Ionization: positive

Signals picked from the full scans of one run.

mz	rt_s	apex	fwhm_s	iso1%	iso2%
218.983	28	1.1e4	8	-	-
270.952	28	8.5e3	5	-	-
172.975	28	5.8e3	6	-	-
139.531	28	5.5e3	9	-	-
128.950	29	1.5e4	8	-	-
353.095	29	9.5e3	5	-	-
176.038	30	1.0e4	3	-	-
214.917	30	6.5e3	5	-	-
110.008	31	1.8e4	7	-	-
159.969	31	5.5e3	4	-	-
142.975	31	5.2e3	6	-	-
192.032	31	7.3e3	2	-	-
245.115	31	5.7e3	3	-	-
141.000	31	2.0e4	1	-	-
77.038	31	1.6e4	2	-	-
131.086	31	1.4e4	3	-	-
273.956	31	1.2e4	1	-	-
160.133	32	2.4e4	2	-	-
277.100	32	6.0e3	2	-	-
202.039	32	1.6e4	2	-	-
646.033	32	9.4e3	4	-	-
653.098	32	7.6e3	1	-	-
771.263	32	4.9e3	2	-	-
196.987	32	2.0e4	2	-	-
434.116	32	1.1e4	3	-	-
346.036	32	8.0e3	3	-	-
851.260	32	7.3e3	1	-	-
181.008	32	5.2e3	2	-	-
390.987	32	5.1e3	1	-	-
364.133	32	4.7e3	1	-	-
186.112	33	3.0e4	1	-	-
112.051	33	2.8e4	2	-	-
139.050	33	2.4e4	2	-	-
324.058	33	1.5e4	2	-	-
259.134	33	1.4e4	2	-	-
189.124	33	1.3e4	1	-	-
517.260	33	1.1e4	1	26	-
192.009	33	1.0e4	1	-	-
348.069	33	9.8e3	2	-	-
361.208	33	9.6e3	2	-	-
331.043	33	9.0e3	1	-	-
368.992	33	8.9e3	2	-	-
210.020	33	8.2e3	2	-	-
334.124	33	8.2e3	2	-	-
279.677	33	6.0e3	2	-	-
150.982	33	5.8e3	1	-	-
362.009	33	5.5e3	3	-	-
515.143	33	5.5e3	2	42	-
416.221	33	5.0e3	2	-	-
96.009	33	4.9e3	1	-	-
280.139	33	1.2e4	2	-	-
302.129	33	6.5e3	2	-	-
216.125	33	4.7e3	2	-	-
110.976	33	2.9e4	3	-	-
226.961	33	2.7e4	3	-	-
188.023	33	2.2e4	3	-	-
309.049	33	2.1e4	2	11	-
119.018	33	1.6e4	1	-	-
236.073	33	1.4e4	10	-	-
173.012	33	9.9e3	2	-	-
316.990	33	8.4e3	3	-	-
215.093	33	5.4e3	11	-	-
160.016	33	5.2e3	2	-	-
293.070	33	4.9e3	2	-	-
237.027	34	3.3e4	3	-	-
113.964	34	3.2e4	32	7	-
152.003	34	2.9e4	2	6	-
170.012	34	2.8e4	3	-	-
128.986	34	2.2e4	2	-	-
136.025	34	2.0e4	3	-	-
154.036	34	8.2e3	3	-	-
297.015	34	5.4e3	2	-	-
232.116	34	5.4e3	3	-	-
346.997	34	1.6e4	3	-	-
204.380	34	1.1e4	1	-	-
393.002	34	5.9e3	3	-	-
290.133	34	5.4e3	2	-	-
145.050	34	9.6e3	3	-	-
302.969	34	6.9e3	3	-	-
337.056	34	1.5e4	2	-	-
104.053	35	3.2e4	2	-	-
234.012	35	1.3e4	2	-	-
87.027	35	8.1e3	2	-	-
308.089	35	6.6e3	3	-	-
313.052	35	4.7e3	4	-	-
193.003	36	2.5e4	3	-	-
205.021	36	2.5e4	3	-	-
374.024	36	2.3e4	3	18	4
120.020	36	1.0e4	3	-	-
239.009	36	5.6e3	3	-	-
206.020	36	5.4e3	2	-	-
291.999	36	5.1e3	2	-	-
357.036	36	2.9e4	2	20	-
311.030	36	2.4e4	2	13	-
272.967	36	2.3e4	3	-	-
409.002	36	2.2e4	2	12	-
295.062	36	1.4e4	3	-	-
156.020	36	1.3e4	2	14	-
160.029	36	1.1e4	3	-	-
236.970	36	1.0e4	2	-	-
